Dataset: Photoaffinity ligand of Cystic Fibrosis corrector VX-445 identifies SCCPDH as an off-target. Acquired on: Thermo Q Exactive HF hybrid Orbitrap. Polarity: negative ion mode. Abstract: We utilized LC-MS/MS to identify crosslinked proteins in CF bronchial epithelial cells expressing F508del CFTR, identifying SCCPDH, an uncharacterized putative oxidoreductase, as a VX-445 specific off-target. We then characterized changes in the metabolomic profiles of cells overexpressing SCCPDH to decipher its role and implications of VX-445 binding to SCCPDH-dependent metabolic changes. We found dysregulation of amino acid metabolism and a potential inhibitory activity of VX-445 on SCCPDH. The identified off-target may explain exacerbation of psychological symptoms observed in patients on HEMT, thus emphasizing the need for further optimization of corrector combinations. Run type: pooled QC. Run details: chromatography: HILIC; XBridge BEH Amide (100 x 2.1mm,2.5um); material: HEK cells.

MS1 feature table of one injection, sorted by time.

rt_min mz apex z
4.41 172.829 5.0e4 -
4.41 387.026 3.6e4 -
4.41 371.015 2.6e4 -
4.41 138.859 2.5e4 -
4.41 87.973 2.5e4 -
4.42 208.934 2.5e5 -
4.42 155.865 1.4e5 -
4.42 187.072 7.1e4 -
4.42 236.929 3.2e4 -
4.42 338.686 3.2e4 -
4.42 245.004 2.5e4 -
4.42 153.868 2.1e5 -
4.42 249.019 3.3e4 -
4.42 153.000 3.2e4 -
4.42 167.836 2.6e4 -
4.43 524.299 7.4e4 1
4.43 162.835 4.7e4 -
4.43 168.836 5.1e4 -
4.44 154.868 2.9e4 -
4.44 299.016 4.2e4 -
4.45 267.010 6.0e4 -
4.45 384.994 3.0e4 -
4.45 215.032 2.8e4 -
4.45 134.864 2.1e5 -
4.45 166.017 1.3e5 -
4.45 136.891 7.8e4 -
4.45 235.003 6.2e4 -
4.45 252.994 4.9e4 -
4.45 197.802 4.7e4 -
4.45 335.796 3.4e4 -
4.45 167.836 2.9e4 -
4.45 333.002 2.5e4 -
4.45 344.677 2.5e4 -
4.46 219.845 2.2e5 -
4.46 258.819 1.4e5 -
4.46 160.838 6.5e4 -
4.46 210.931 5.8e4 -
4.46 174.946 5.6e4 -
4.46 285.000 5.5e4 -
4.46 220.987 5.1e4 -
4.46 211.874 3.8e4 -
4.46 304.707 2.9e4 -
4.46 283.005 2.7e4 -
4.46 302.991 2.7e4 -
4.46 340.683 6.0e4 -
4.46 191.816 5.3e4 -
4.46 342.680 4.6e4 -
4.46 117.018 2.9e4 -
4.47 160.845 5.6e4 -
4.47 223.899 5.1e4 -
4.47 276.991 2.6e4 -
4.47 261.813 1.1e5 -
4.47 260.816 4.9e4 -
4.48 78.959 1.0e5 -
4.48 160.844 1.0e5 -
4.48 315.833 7.7e4 -
4.48 317.830 5.3e4 -
4.48 334.997 5.1e4 -
4.48 137.873 3.2e4 -
4.48 168.836 5.1e4 -
4.48 128.996 3.6e4 -
4.48 118.899 2.7e4 -
4.48 176.836 2.5e4 -
4.48 147.029 1.3e5 -
4.48 157.862 3.0e4 -
4.49 163.839 2.3e5 -
4.49 256.822 1.6e5 1
4.49 221.902 1.3e5 -
4.49 197.802 4.6e4 -
4.49 188.981 3.1e4 -
4.49 173.842 3.0e4 -
4.49 202.997 5.0e4 -
4.49 299.866 3.1e4 -
4.49 82.954 2.6e4 -
4.49 223.839 2.6e4 -
4.50 253.827 1.5e5 -
4.50 140.985 2.5e4 -
4.50 118.000 6.7e4 -
4.50 197.802 6.2e4 -
4.50 195.805 4.8e4 -
4.50 346.056 2.5e4 -
4.51 159.844 2.0e5 -
4.51 168.831 1.5e5 1
4.51 132.945 1.2e5 -
4.51 78.959 1.2e5 -
4.51 203.798 8.0e4 -
4.51 197.812 7.0e4 -
4.51 134.943 5.0e4 -
4.51 261.892 3.2e4 -
4.51 202.802 2.9e4 -
4.51 227.140 2.5e4 -
4.51 198.808 1.9e5 1
4.51 70.946 1.0e5 -
4.51 197.810 1.4e5 -
4.51 153.977 2.7e4 -
4.51 210.842 2.7e4 -
4.52 106.040 9.8e4 -
4.52 96.922 8.9e4 -
4.52 72.943 8.2e4 -
4.52 197.038 5.6e4 -
4.52 199.035 5.5e4 -
4.52 150.886 5.3e4 -
4.52 215.868 4.0e4 -
4.52 217.865 3.4e4 -
4.52 199.799 2.8e4 -
4.52 154.880 2.5e4 -
4.53 116.003 1.9e5 -
4.53 118.000 1.4e5 -
4.53 278.073 4.0e4 -
4.53 282.067 3.1e4 -
4.53 199.809 2.6e4 -
4.53 127.869 1.6e5 -
4.53 209.833 1.2e5 -
4.53 280.070 5.1e4 -
4.53 152.883 5.1e4 -
4.53 177.912 4.8e4 -
4.53 256.994 4.4e4 -
4.53 154.927 3.5e4 -
4.53 129.866 3.1e4 -
4.53 233.918 2.4e4 -
4.54 181.837 1.6e5 -
4.54 179.840 1.4e5 -
4.54 197.802 6.6e4 -
4.54 213.889 4.7e4 -
4.54 161.849 4.4e4 -
4.54 152.002 3.9e4 -
4.54 163.846 3.7e4 -
4.54 254.997 2.4e4 -
4.54 200.805 1.1e5 -
4.54 197.813 6.7e4 -
4.54 183.834 4.3e4 -
4.54 283.068 3.2e4 -
4.55 198.808 2.4e5 -
4.55 197.814 2.7e4 -
4.56 215.886 3.2e4 -
4.56 597.305 3.8e4 1
4.56 439.684 2.4e4 -
4.57 94.925 2.1e5 -
4.57 150.886 2.9e4 -
4.59 188.056 1.4e5 -
4.59 315.833 5.0e4 -
4.59 119.946 3.0e4 -
4.60 158.846 1.1e5 -
4.60 317.830 3.6e4 -
4.60 126.880 2.9e4 -
4.60 102.956 3.8e4 -
4.61 146.938 4.0e4 -
4.62 190.928 6.0e4 -
4.62 141.867 2.8e4 -
4.62 189.857 4.5e4 -
4.64 267.997 4.1e4 -
4.64 170.833 2.9e4 -
4.65 246.015 3.9e4 -
4.66 136.862 6.4e4 -
4.66 399.102 3.5e4 -
4.66 256.044 3.0e4 -
4.67 189.059 2.0e5 1
4.67 278.026 3.4e4 -
4.67 421.084 3.2e4 -
4.68 210.038 5.9e4 -
4.69 102.056 3.0e4 -
4.70 128.035 1.6e5 -
4.70 144.066 9.1e4 -
4.70 282.979 2.8e4 -
4.70 71.014 2.8e4 -
4.70 170.045 5.5e4 -
4.70 182.990 3.4e4 -
4.71 599.321 2.2e5 1
4.74 307.002 2.8e4 -
4.76 342.076 3.1e4 -
4.77 271.062 1.3e5 1
4.77 597.305 5.5e4 -
4.77 146.965 3.8e4 -
4.77 264.060 5.1e4 -
4.77 142.050 3.2e4 -
4.78 275.092 2.6e4 -
4.78 436.196 2.5e4 -
4.79 432.173 4.0e4 -
4.79 435.192 9.3e4 -
4.79 204.085 4.1e4 -
4.80 410.191 2.5e4 -
4.80 413.210 5.4e4 1
4.80 283.001 2.4e4 -
4.81 207.104 1.6e5 1
4.81 271.070 3.8e4 -
4.81 423.007 2.9e4 -
4.81 305.023 2.8e4 -
4.81 477.205 2.8e4 -
4.81 274.089 1.8e5 -
4.81 129.018 1.3e5 -
4.81 393.035 4.2e4 -
4.81 185.006 2.8e4 -
4.82 317.007 4.6e4 -
4.82 144.102 2.7e4 -
4.82 409.217 5.3e4 1
4.82 571.289 5.3e4 1
4.82 176.997 4.6e4 -
4.82 433.011 2.9e4 -
4.82 250.995 2.9e4 -
4.82 333.018 2.8e4 -
